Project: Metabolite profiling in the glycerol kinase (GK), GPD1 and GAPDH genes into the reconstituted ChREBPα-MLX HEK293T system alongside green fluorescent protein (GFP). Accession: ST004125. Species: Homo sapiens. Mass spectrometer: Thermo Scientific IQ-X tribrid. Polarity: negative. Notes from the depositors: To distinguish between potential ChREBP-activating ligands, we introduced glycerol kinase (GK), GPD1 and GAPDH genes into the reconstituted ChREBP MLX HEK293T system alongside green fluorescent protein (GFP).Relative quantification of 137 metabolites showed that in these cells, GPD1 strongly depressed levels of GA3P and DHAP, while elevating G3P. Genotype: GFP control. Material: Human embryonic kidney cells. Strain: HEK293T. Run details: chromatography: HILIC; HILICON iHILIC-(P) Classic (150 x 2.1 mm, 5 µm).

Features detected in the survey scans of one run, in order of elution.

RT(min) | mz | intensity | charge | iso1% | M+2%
1.90 | 103.040 | 3.3e4 | - | - | -
1.90 | 107.050 | 2.0e4 | - | - | -
1.92 | 124.991 | 7.6e4 | - | - | -
1.92 | 140.035 | 7.5e4 | - | - | -
1.92 | 149.028 | 6.6e4 | - | - | -
1.92 | 417.178 | 5.4e4 | - | - | -
1.92 | 476.278 | 2.9e4 | - | - | -
1.92 | 289.140 | 2.9e4 | - | - | -
1.92 | 285.115 | 2.7e4 | - | - | -
1.95 | 273.134 | 1.9e5 | - | - | -
1.95 | 243.104 | 1.8e5 | - | - | -
1.95 | 98.061 | 1.6e5 | - | - | -
1.95 | 144.103 | 1.0e5 | - | - | -
1.95 | 191.054 | 9.6e4 | - | - | -
1.95 | 229.119 | 7.1e4 | - | - | -
1.95 | 381.116 | 7.1e4 | - | - | -
1.95 | 84.045 | 6.0e4 | - | - | -
1.95 | 93.035 | 5.6e4 | - | - | -
1.95 | 228.010 | 4.8e4 | - | - | -
1.95 | 156.066 | 4.5e4 | - | - | -
1.95 | 261.124 | 4.3e4 | - | - | -
1.95 | 193.087 | 3.8e4 | - | - | -
1.95 | 210.075 | 3.8e4 | - | - | -
1.95 | 237.091 | 3.5e4 | - | - | -
1.95 | 205.072 | 2.3e4 | - | - | -
1.95 | 160.007 | 2.2e4 | - | - | -
1.95 | 109.029 | 2.1e4 | - | - | -
1.95 | 356.183 | 1.9e4 | - | - | -
1.95 | 357.214 | 1.6e4 | - | - | -
1.95 | 122.025 | 1.6e4 | - | - | -
1.95 | 124.040 | 1.6e4 | - | - | -
1.97 | 187.061 | 2.1e5 | - | - | -
1.97 | 450.262 | 1.2e5 | 1 | 28 | -
1.97 | 73.029 | 1.1e5 | - | - | -
1.97 | 153.067 | 1.0e5 | - | - | -
1.97 | 245.139 | 9.7e4 | - | - | -
1.97 | 172.007 | 8.5e4 | - | - | -
1.97 | 330.167 | 7.7e4 | - | - | -
1.97 | 153.981 | 7.4e4 | - | - | -
1.97 | 212.036 | 7.1e4 | - | - | -
1.97 | 259.130 | 6.9e4 | - | - | -
1.97 | 201.124 | 3.0e4 | - | - | -
1.97 | 110.025 | 1.9e4 | - | - | -
1.97 | 82.030 | 1.8e4 | - | - | -
1.97 | 147.030 | 1.6e4 | - | - | -
1.97 | 94.030 | 1.6e4 | - | - | -
1.97 | 217.145 | 1.5e4 | - | - | -
1.97 | 326.172 | 1.5e4 | - | - | -
1.97 | 366.215 | 1.4e4 | - | - | -
1.99 | 133.051 | 7.0e4 | - | - | -
1.99 | 438.299 | 4.9e4 | - | - | -
1.99 | 153.023 | 4.0e4 | - | - | -
1.99 | 610.372 | 3.4e4 | - | - | -
2.02 | 584.356 | 2.0e5 | 1 | 31 | -
2.02 | 437.267 | 8.3e4 | - | - | -
2.02 | 374.139 | 5.5e4 | - | - | -
2.02 | 134.061 | 5.0e4 | - | - | -
2.02 | 169.018 | 4.4e4 | - | - | -
2.02 | 304.122 | 3.6e4 | - | - | -
2.02 | 566.346 | 3.2e4 | - | - | -
2.02 | 132.029 | 2.8e4 | - | - | -
2.02 | 463.283 | 2.6e4 | - | - | -
2.02 | 401.204 | 2.3e4 | - | - | -
2.02 | 114.092 | 2.1e4 | - | - | -
2.02 | 419.257 | 1.5e4 | - | - | -
2.04 | 147.066 | 2.1e5 | 1 | 6 | -
2.04 | 173.082 | 1.9e5 | 1 | 11 | -
2.04 | 201.034 | 1.3e5 | - | - | -
2.04 | 275.150 | 8.8e4 | - | - | -
2.04 | 540.331 | 8.3e4 | 1 | 26 | -
2.04 | 563.347 | 7.6e4 | 1 | 32 | -
2.04 | 237.011 | 6.7e4 | - | - | -
2.04 | 570.377 | 4.9e4 | - | - | -
2.04 | 461.268 | 4.3e4 | - | - | -
2.04 | 393.241 | 3.0e4 | - | - | -
2.04 | 239.008 | 2.5e4 | - | - | -
2.04 | 403.075 | 2.5e4 | - | - | -
2.04 | 220.029 | 1.9e4 | - | - | -
2.04 | 261.171 | 1.9e4 | - | - | -
2.04 | 521.338 | 1.6e4 | - | - | -
2.04 | 174.031 | 1.5e4 | - | - | -
2.04 | 333.207 | 1.4e4 | - | - | -
2.07 | 111.082 | 2.2e5 | - | - | -
2.07 | 155.071 | 1.7e5 | - | - | -
2.07 | 199.115 | 1.3e5 | - | - | -
2.07 | 295.140 | 8.4e4 | - | - | -
2.07 | 568.362 | 6.8e4 | 1 | 32 | -
2.07 | 204.034 | 6.3e4 | - | - | -
2.07 | 328.188 | 3.5e4 | - | - | -
2.07 | 198.118 | 3.2e4 | - | - | -
2.07 | 273.146 | 2.8e4 | - | - | -
2.07 | 221.103 | 2.1e4 | - | - | -
2.07 | 570.341 | 2.0e4 | - | - | -
2.07 | 457.234 | 1.9e4 | - | - | -
2.09 | 235.119 | 2.0e5 | 1 | 10 | -
2.09 | 99.009 | 1.6e5 | - | - | -
2.09 | 144.067 | 1.4e5 | - | - | -
2.09 | 151.007 | 1.2e5 | - | - | -
2.09 | 111.045 | 1.1e5 | - | - | -
2.09 | 537.331 | 1.0e5 | 1 | 31 | -
2.09 | 257.139 | 9.2e4 | - | - | -
2.09 | 80.965 | 9.1e4 | - | - | -
2.09 | 219.087 | 8.8e4 | - | - | -
2.09 | 494.325 | 6.5e4 | 1 | 25 | -
2.09 | 199.072 | 4.2e4 | - | - | -
2.09 | 203.002 | 3.9e4 | - | - | -
2.09 | 133.992 | 3.8e4 | - | - | -
2.09 | 180.019 | 3.6e4 | - | - | -
2.09 | 125.001 | 3.4e4 | - | - | -
2.09 | 421.272 | 3.4e4 | - | - | -
2.09 | 71.014 | 3.0e4 | - | - | -
2.09 | 530.301 | 2.8e4 | - | - | -
2.09 | 273.091 | 2.6e4 | - | - | -
2.09 | 433.236 | 2.4e4 | - | - | -
2.09 | 227.202 | 2.1e4 | - | - | -
2.09 | 360.178 | 2.1e4 | - | - | -
2.09 | 315.193 | 1.9e4 | - | - | -
2.09 | 191.092 | 1.9e4 | - | - | -
2.09 | 221.093 | 1.7e4 | - | - | -
2.09 | 253.086 | 1.6e4 | - | - | -
2.12 | 185.082 | 2.2e5 | 1 | 10 | -
2.12 | 206.049 | 2.2e5 | 1 | 7 | -
2.12 | 554.310 | 2.2e5 | 1 | 31 | -
2.12 | 177.023 | 1.4e5 | - | - | -
2.12 | 203.129 | 1.2e5 | 1 | 10 | -
2.12 | 407.220 | 1.1e5 | - | - | -
2.12 | 395.257 | 9.9e4 | - | - | -
2.12 | 83.050 | 8.7e4 | - | - | -
2.12 | 98.061 | 8.0e4 | - | - | -
2.12 | 126.056 | 7.9e4 | - | - | -
2.12 | 105.056 | 7.4e4 | - | - | -
2.12 | 131.035 | 6.4e4 | - | - | -
2.12 | 247.119 | 6.2e4 | - | - | -
2.12 | 259.076 | 5.7e4 | - | - | -
2.12 | 160.044 | 2.3e4 | - | - | -
2.12 | 284.125 | 2.1e4 | - | - | -
2.12 | 96.045 | 1.8e4 | - | - | -
2.12 | 247.076 | 1.4e4 | - | - | -
2.14 | 91.022 | 1.7e5 | - | - | -
2.14 | 177.077 | 1.2e5 | - | - | -
2.14 | 227.140 | 1.2e5 | 1 | 12 | -
2.14 | 178.018 | 5.4e4 | - | - | -
2.14 | 231.135 | 5.4e4 | - | - | -
2.14 | 255.124 | 5.1e4 | - | - | -
2.14 | 93.001 | 3.7e4 | - | - | -
2.14 | 74.991 | 2.8e4 | - | - | -
2.14 | 191.129 | 2.1e4 | - | - | -
2.14 | 79.957 | 1.6e4 | - | - | -
2.17 | 385.209 | 2.1e5 | 1 | 20 | -
2.17 | 528.294 | 1.7e5 | - | - | -
2.17 | 227.104 | 1.2e5 | - | - | -
2.17 | 381.205 | 9.1e4 | - | - | -
2.17 | 161.082 | 8.0e4 | - | - | -
2.17 | 273.171 | 2.5e4 | - | - | -
2.17 | 127.051 | 1.6e4 | - | - | -
2.20 | 131.071 | 2.1e5 | - | - | -
2.20 | 145.087 | 2.0e5 | - | - | -
2.20 | 251.113 | 1.5e5 | - | - | -
2.20 | 243.160 | 1.2e5 | - | - | -
2.20 | 316.151 | 1.0e5 | - | - | -
2.20 | 174.077 | 9.0e4 | - | - | -
2.20 | 277.018 | 7.7e4 | - | - | -
2.20 | 189.113 | 7.3e4 | - | - | -
2.20 | 121.076 | 6.7e4 | - | - | -
2.20 | 175.097 | 5.6e4 | - | - | -
2.20 | 161.045 | 5.4e4 | - | - | -
2.20 | 187.109 | 5.0e4 | - | - | -
2.20 | 137.036 | 3.9e4 | - | - | -
2.20 | 155.035 | 3.2e4 | - | - | -
2.20 | 314.172 | 3.0e4 | - | - | -
2.20 | 284.161 | 2.8e4 | - | - | -
2.20 | 215.104 | 2.6e4 | - | - | -
2.20 | 213.124 | 2.5e4 | - | - | -
2.20 | 324.193 | 2.4e4 | - | - | -
2.20 | 138.056 | 2.1e4 | - | - | -
2.20 | 189.040 | 1.7e4 | - | - | -
2.22 | 201.088 | 1.5e5 | - | - | -
2.22 | 98.025 | 1.3e5 | - | - | -
2.22 | 97.029 | 1.2e5 | - | - | -
2.22 | 229.144 | 1.2e5 | - | - | -
2.22 | 204.066 | 1.2e5 | - | - | -
2.22 | 207.087 | 1.2e5 | - | - | -
2.22 | 272.125 | 1.0e5 | - | - | -
2.22 | 468.198 | 9.1e4 | - | - | -
2.22 | 71.050 | 7.8e4 | - | - | -
2.22 | 458.342 | 4.8e4 | - | - | -
2.22 | 222.044 | 4.7e4 | - | - | -
2.22 | 105.002 | 4.4e4 | - | - | -
2.22 | 120.012 | 4.3e4 | - | - | -
2.22 | 163.061 | 3.1e4 | - | - | -
2.22 | 164.072 | 2.7e4 | - | - | -
2.22 | 342.167 | 2.6e4 | - | - | -
2.22 | 168.066 | 2.5e4 | - | - | -
2.22 | 258.145 | 2.1e4 | - | - | -
2.22 | 341.183 | 1.9e4 | - | - | -
2.22 | 172.098 | 1.9e4 | - | - | -
2.22 | 219.124 | 1.8e4 | - | - | -
2.22 | 306.076 | 1.6e4 | - | - | -
2.24 | 302.136 | 2.9e4 | - | - | -
2.27 | 227.997 | 1.5e4 | - | - | -
2.27 | 94.983 | 1.5e4 | - | - | -
2.30 | 140.996 | 8.7e4 | - | - | -
2.30 | 85.004 | 7.2e4 | - | - | -
2.30 | 169.098 | 5.6e4 | - | - | -
2.30 | 96.009 | 4.1e4 | - | - | -
2.30 | 101.024 | 3.5e4 | - | - | -
2.30 | 434.214 | 3.5e4 | 1 | 21 | -
2.30 | 102.056 | 3.3e4 | - | - | -
2.30 | 102.020 | 2.5e4 | - | - | -
2.30 | 116.035 | 1.7e4 | - | - | -
2.30 | 157.062 | 1.6e4 | - | - | -
2.30 | 140.047 | 1.6e4 | - | - | -
2.32 | 91.030 | 1.3e5 | 1 | 5 | -
2.32 | 227.092 | 6.5e4 | 1 | 14 | -
2.32 | 194.906 | 1.7e4 | - | - | -
2.32 | 172.958 | 1.7e4 | - | - | -
2.32 | 295.807 | 1.6e4 | - | - | -
2.32 | 95.025 | 1.4e4 | - | - | -
2.35 | 126.031 | 2.8e4 | - | - | -
2.35 | 127.015 | 1.6e4 | - | - | -
2.38 | 170.997 | 2.7e4 | - | - | -
2.38 | 90.010 | 1.9e4 | - | - | -
2.38 | 133.087 | 1.5e4 | - | - | -
2.38 | 103.999 | 1.5e4 | - | - | -
2.38 | 148.040 | 1.4e4 | - | - | -
2.40 | 112.972 | 1.9e4 | - | - | -
2.48 | 100.023 | 2.2e5 | 1 | 2 | -
2.48 | 82.954 | 3.7e4 | - | - | -
2.48 | 72.993 | 2.6e4 | - | - | -
2.48 | 339.088 | 2.0e4 | - | - | -
2.51 | 144.012 | 1.3e5 | - | - | -
2.51 | 155.002 | 1.7e4 | - | - | -
2.53 | 411.144 | 5.2e4 | 1 | 18 | -
2.53 | 185.045 | 5.1e4 | - | - | -
2.53 | 385.074 | 1.9e4 | - | - | -
2.53 | 192.044 | 1.4e4 | - | - | -
2.53 | 257.078 | 1.3e4 | - | - | -
2.56 | 222.044 | 1.5e4 | - | - | -
2.56 | 192.025 | 1.4e4 | - | - | -
2.61 | 179.035 | 2.3e4 | - | - | -
2.61 | 277.059 | 1.8e4 | - | - | -
2.61 | 102.020 | 1.7e4 | - | - | -
2.61 | 381.134 | 1.3e4 | - | - | -
2.64 | 133.051 | 1.2e5 | 1 | 8 | -
2.64 | 120.996 | 8.4e4 | - | - | -
2.64 | 241.083 | 5.7e4 | 1 | 11 | -
2.64 | 125.036 | 5.0e4 | - | - | -
2.64 | 166.051 | 5.0e4 | 1 | 12 | -
2.64 | 207.087 | 2.9e4 | - | - | -
2.64 | 187.109 | 2.1e4 | - | - | -
2.69 | 217.119 | 2.4e4 | - | - | -
2.71 | 178.027 | 1.2e5 | 2 | 19 | -
2.71 | 357.061 | 1.1e5 | 1 | 20 | -
2.71 | 163.097 | 2.3e4 | - | - | -
2.71 | 229.144 | 1.7e4 | - | - | -
2.77 | 144.030 | 1.9e5 | 1 | 5 | -
2.77 | 132.012 | 1.3e5 | - | - | -
2.77 | 201.088 | 7.0e4 | 1 | 10 | -
2.77 | 568.208 | 5.3e4 | 1 | 26 | -
2.77 | 218.093 | 5.2e4 | - | - | -
2.77 | 100.004 | 4.9e4 | - | - | -
2.77 | 272.125 | 2.3e4 | - | - | -
2.77 | 191.092 | 2.1e4 | - | - | -
2.79 | 186.077 | 6.5e4 | 1 | 9 | -
2.79 | 215.067 | 6.4e4 | 1 | 10 | -
2.79 | 254.080 | 5.1e4 | - | - | -
2.79 | 218.091 | 5.0e4 | - | - | -
2.79 | 190.054 | 3.7e4 | - | - | -
2.79 | 180.033 | 3.0e4 | - | - | -
2.79 | 363.141 | 2.0e4 | - | - | -
2.79 | 244.100 | 2.0e4 | - | - | -
2.79 | 171.077 | 1.9e4 | - | - | -
2.79 | 202.108 | 1.8e4 | - | - | -
2.79 | 256.077 | 1.7e4 | - | - | -
2.79 | 231.044 | 1.4e4 | - | - | -
2.82 | 218.115 | 5.1e4 | - | - | -
2.82 | 148.007 | 5.0e4 | - | - | -
2.82 | 161.065 | 5.0e4 | 1 | 10 | -
2.82 | 71.014 | 3.8e4 | - | - | -
2.82 | 147.066 | 3.7e4 | - | - | -
2.82 | 218.119 | 2.1e4 | - | - | -
2.82 | 160.007 | 1.8e4 | - | - | -
2.82 | 180.041 | 1.8e4 | - | - | -
2.82 | 471.198 | 1.3e4 | - | - | -
2.84 | 150.056 | 2.0e5 | 1 | 7 | -
2.84 | 146.082 | 9.2e4 | 1 | 7 | -
2.84 | 345.126 | 7.2e4 | 1 | 18 | -
2.84 | 445.199 | 6.3e4 | 1 | 21 | -
2.84 | 395.163 | 5.5e4 | 1 | 18 | -
2.84 | 256.059 | 4.3e4 | - | - | -
2.84 | 219.101 | 3.3e4 | - | - | -
2.84 | 240.085 | 3.3e4 | - | - | -
2.84 | 152.071 | 2.6e4 | - | - | -
2.84 | 475.169 | 2.3e4 | - | - | -
2.84 | 344.130 | 1.8e4 | - | - | -
2.84 | 394.166 | 1.7e4 | - | - | -
2.84 | 459.196 | 1.7e4 | 1 | 32 | -
2.84 | 130.055 | 1.6e4 | - | - | -
2.84 | 138.056 | 1.6e4 | - | - | -
2.84 | 130.053 | 1.6e4 | - | - | -
2.84 | 122.061 | 1.5e4 | - | - | -
2.84 | 94.983 | 1.3e4 | - | - | -
2.87 | 409.128 | 2.7e4 | 1 | 22 | -
2.87 | 465.198 | 2.6e4 | 1 | 29 | -
2.87 | 468.198 | 2.4e4 | 1 | 29 | -
2.87 | 367.131 | 1.7e4 | - | - | -
2.87 | 444.203 | 1.4e4 | - | - | -
2.89 | 103.040 | 1.2e5 | - | - | -
2.89 | 196.028 | 5.8e4 | - | - | -
2.89 | 266.084 | 5.5e4 | - | - | -
2.89 | 303.081 | 2.0e4 | - | - | -
2.89 | 155.035 | 1.6e4 | - | - | -
2.89 | 321.080 | 1.6e4 | - | - | -
2.89 | 94.983 | 1.5e4 | - | - | -
2.89 | 265.087 | 1.4e4 | - | - | -
2.89 | 409.182 | 1.3e4 | - | - | -
2.92 | 322.077 | 6.5e4 | 1 | 11 | -
2.92 | 146.966 | 3.5e4 | - | - | -
2.92 | 346.015 | 2.6e4 | - | - | -
2.92 | 165.041 | 1.7e4 | - | - | -
2.94 | 231.068 | 1.8e4 | - | - | -
2.97 | 316.739 | 3.0e4 | - | - | -
2.97 | 162.940 | 1.6e4 | - | - | -
3.10 | 227.067 | 5.7e4 | 1 | 14 | -
3.10 | 85.029 | 3.1e4 | - | - | -
3.10 | 187.031 | 2.1e4 | - | - | -
3.15 | 319.054 | 2.0e4 | - | - | -
3.17 | 111.020 | 1.1e5 | - | - | -
3.25 | 179.035 | 1.3e4 | - | - | -
3.27 | 257.078 | 1.7e4 | - | - | -
3.37 | 101.061 | 7.4e4 | - | - | -
3.44 | 187.031 | 4.4e4 | - | - | -
3.47 | 459.195 | 2.9e4 | 1 | 21 | -
3.49 | 316.120 | 1.4e5 | 1 | 17 | -
3.49 | 437.213 | 1.2e5 | 1 | 28 | -
3.49 | 434.214 | 3.6e4 | - | - | -
3.52 | 249.063 | 2.4e4 | - | - | -
3.52 | 192.998 | 1.3e4 | - | - | -
3.54 | 114.024 | 1.9e4 | - | - | -
3.56 | 342.833 | 1.4e4 | - | - | -
3.59 | 315.124 | 4.1e4 | - | - | -
3.59 | 447.138 | 1.9e4 | - | - | -
3.61 | 475.169 | 3.7e4 | - | - | -
3.61 | 422.112 | 2.7e4 | - | - | -
3.61 | 279.068 | 1.6e4 | - | - | -
3.61 | 431.163 | 1.3e4 | - | - | -
3.64 | 163.040 | 1.4e4 | - | - | -
3.66 | 186.923 | 2.3e4 | - | - | -
3.69 | 89.015 | 3.2e4 | - | - | -
3.69 | 89.012 | 1.6e4 | - | - | -
3.71 | 250.995 | 2.8e4 | - | - | -
3.73 | 71.014 | 1.3e5 | - | - | -
3.73 | 169.062 | 3.1e4 | - | - | -
3.73 | 89.043 | 2.4e4 | - | - | -
3.76 | 89.033 | 6.5e4 | - | - | -
3.76 | 186.049 | 2.3e4 | - | - | -
3.76 | 255.088 | 1.6e4 | - | - | -
3.78 | 182.054 | 2.8e4 | - | - | -
3.78 | 300.112 | 2.5e4 | - | - | -
3.78 | 287.093 | 2.2e4 | - | - | -
3.78 | 925.742 | 1.6e4 | - | - | -
3.81 | 187.046 | 1.1e5 | 1 | 12 | -
3.81 | 92.032 | 2.6e4 | - | - | -
3.83 | 71.014 | 1.6e5 | - | - | -
3.83 | 89.030 | 1.5e5 | - | - | -
3.83 | 187.049 | 1.3e5 | - | - | -
3.83 | 89.032 | 7.0e4 | - | - | -
3.83 | 288.089 | 6.7e4 | 1 | 16 | -
3.83 | 89.034 | 5.0e4 | - | - | -
3.83 | 89.247 | 4.9e4 | - | - | -
3.83 | 88.802 | 3.8e4 | - | - | -
3.83 | 188.920 | 1.7e4 | - | - | -
3.83 | 72.993 | 1.6e4 | - | - | -
3.86 | 298.989 | 5.0e4 | - | - | -
3.86 | 89.037 | 2.2e4 | - | - | -
3.86 | 270.975 | 2.1e4 | - | - | -
3.86 | 89.047 | 1.9e4 | - | - | -
3.86 | 217.012 | 1.7e4 | - | - | -
3.88 | 222.011 | 2.9e4 | - | - | -
3.90 | 74.025 | 1.9e5 | - | - | -
3.90 | 116.035 | 1.5e5 | - | - | -
3.90 | 187.050 | 1.3e5 | - | - | -
3.90 | 115.021 | 7.8e4 | - | - | -
3.90 | 144.066 | 4.5e4 | - | - | -
3.90 | 187.053 | 4.4e4 | - | - | -
3.90 | 142.051 | 4.2e4 | - | - | -
3.90 | 848.600 | 1.5e4 | - | - | -
3.93 | 217.052 | 1.6e5 | - | - | -
3.93 | 152.002 | 1.5e5 | - | - | -
3.93 | 258.079 | 1.4e5 | - | - | -
3.93 | 452.170 | 1.3e5 | - | - | -
3.93 | 212.007 | 9.7e4 | 2 | 25 | -
3.93 | 172.061 | 9.2e4 | - | - | -
3.93 | 196.072 | 8.3e4 | - | - | -
3.93 | 189.077 | 6.8e4 | - | - | -
3.93 | 344.146 | 6.7e4 | - | - | -
3.93 | 288.120 | 6.4e4 | - | - | -
3.93 | 144.030 | 5.3e4 | - | - | -
3.93 | 305.117 | 5.2e4 | - | - | -
3.93 | 215.129 | 5.1e4 | - | - | -
